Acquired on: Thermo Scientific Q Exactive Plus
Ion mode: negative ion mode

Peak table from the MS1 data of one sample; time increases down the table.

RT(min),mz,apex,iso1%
7.64,319.1667,1.4e5,18
7.65,186.1137,7.7e5,9
7.65,209.0458,1.9e5,11
7.65,309.1347,1.1e5,18
7.67,546.1886,3.3e5,34
7.67,385.1694,1.1e5,22
7.68,327.1024,2.1e5,16
7.68,383.1827,9.9e4,-
7.68,346.1696,9.4e4,-
7.69,427.2338,5.8e5,23
7.69,324.1650,3.8e5,-
7.69,346.1298,1.5e5,21
7.69,444.2241,1.5e5,20
7.69,289.1660,1.4e5,17
7.69,374.1248,2.6e5,22
7.69,386.1572,1.7e5,13
7.69,261.1611,1.6e5,16
7.69,590.2069,1.1e5,32
7.71,297.0982,4.2e5,17
7.71,455.1688,1.2e5,23
7.74,691.3759,9.7e5,34
7.74,375.1089,2.1e5,17
7.74,513.3073,9.4e4,28
7.75,229.1084,4.8e5,10
7.75,335.1616,3.7e5,-
7.76,245.1396,6.4e5,13
7.76,224.0931,1.5e5,11
7.77,185.0821,1.0e5,13
7.78,378.1560,1.8e5,18
7.78,345.1346,1.7e5,15
7.79,767.4506,1.0e6,35
7.79,784.4415,1.6e5,32
7.79,376.2243,1.0e5,21
7.80,303.1385,1.8e5,13
7.80,366.1341,1.1e5,15
7.81,455.1687,1.4e5,24
7.81,302.1036,1.2e5,-
7.81,251.0564,1.0e5,-
7.82,781.4305,3.1e5,36
7.83,705.3552,1.1e5,-
7.83,199.0978,1.1e5,13
7.83,256.1558,1.4e5,13
7.84,144.0456,5.0e5,-
7.85,279.1240,1.5e5,14
7.86,343.1402,2.7e5,18
7.87,209.0822,2.7e5,12
7.87,347.1505,1.1e5,23
7.88,367.2130,3.8e5,22
7.88,271.1554,1.4e5,15
7.91,289.1660,6.6e5,16
7.91,271.1918,5.4e5,15
7.91,209.0458,2.8e5,10
7.92,735.4023,8.5e5,35
7.92,112.9856,8.1e5,-
7.92,609.1829,2.4e5,33
7.92,231.1604,2.2e5,14
7.92,366.2036,1.3e5,-
7.93,231.1240,5.0e5,11
7.93,447.2062,2.1e5,27
7.93,515.2991,1.7e5,31
7.94,345.0982,1.1e5,21
7.95,241.1084,2.3e5,13
7.95,279.0910,2.3e5,13
7.96,828.4688,1.6e5,39
7.96,331.1764,1.2e5,23
7.97,112.9856,8.4e5,-
7.98,243.1239,6.3e5,12
8.00,825.4580,3.2e5,41
8.00,395.2077,2.1e5,23
8.00,385.1438,1.1e5,17
8.01,378.1197,4.6e5,17
8.01,257.1398,3.9e5,13
8.01,349.0965,1.3e5,13
8.01,749.4032,1.1e5,39
8.01,383.1115,1.1e5,20
8.02,269.1034,1.0e5,-
8.04,307.1667,2.9e5,19
8.04,287.1503,2.3e5,17
8.04,387.2028,9.5e4,20
8.05,237.0623,7.0e5,4
8.05,300.0579,1.3e5,-
8.05,345.1557,1.7e5,18
8.05,229.1447,1.5e5,12
8.05,197.0821,1.2e5,-
8.06,167.0715,9.5e5,10
8.06,341.1244,4.6e5,17
8.06,447.2062,1.6e5,-
8.08,554.2246,1.1e5,29
8.08,387.1301,1.1e5,17
8.08,491.2292,9.6e4,33
8.09,779.4511,7.1e5,36
8.09,265.1197,1.5e5,16
8.09,203.1292,1.1e5,11
8.09,273.1347,1.7e5,15
8.12,872.5218,1.3e5,40
8.12,445.1904,2.4e5,23
8.13,359.1251,3.2e5,18
8.13,395.2076,9.5e4,22
8.15,869.5104,2.4e5,-
8.15,346.1695,1.0e5,23
